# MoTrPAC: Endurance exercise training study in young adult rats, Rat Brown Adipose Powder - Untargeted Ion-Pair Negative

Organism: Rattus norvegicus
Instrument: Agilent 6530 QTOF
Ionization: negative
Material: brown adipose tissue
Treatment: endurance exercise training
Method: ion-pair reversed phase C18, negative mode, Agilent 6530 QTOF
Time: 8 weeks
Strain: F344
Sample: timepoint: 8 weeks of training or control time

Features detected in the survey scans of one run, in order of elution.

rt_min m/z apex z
2.41 111.021 6.8e3 -
2.41 306.052 5.9e3 -
2.41 423.082 5.6e3 -
2.41 388.052 5.5e3 -
2.41 118.928 5.3e3 -
2.41 368.077 5.0e3 -
2.41 402.159 4.3e3 -
2.41 200.057 4.3e3 -
2.41 643.173 4.1e3 1
2.41 555.235 4.0e3 -
2.41 215.065 3.6e3 -
2.41 694.207 3.6e3 -
2.41 461.122 3.2e3 -
2.41 565.178 2.6e3 1
2.41 453.199 2.6e3 -
2.41 517.040 2.6e3 -
2.41 303.943 2.3e3 -
2.41 492.093 2.3e3 -
2.41 523.053 2.2e3 -
2.41 683.123 2.1e3 -
2.41 796.249 2.1e3 -
2.41 412.113 2.0e3 -
2.43 430.077 7.9e3 1
2.43 625.201 4.5e3 1
2.43 701.093 3.0e3 -
2.43 517.140 2.9e3 -
2.43 631.217 2.7e3 -
2.43 535.110 2.6e3 -
2.43 460.128 2.2e3 -
2.45 115.921 5.9e3 -
2.45 478.142 5.9e3 1
2.45 470.056 4.4e3 -
2.45 472.126 4.3e3 -
2.45 382.981 3.1e3 -
2.45 605.159 2.6e3 -
2.45 572.101 2.5e3 -
2.45 514.072 2.5e3 -
2.45 699.116 2.4e3 -
2.46 452.083 5.2e3 -
2.46 546.043 4.3e3 -
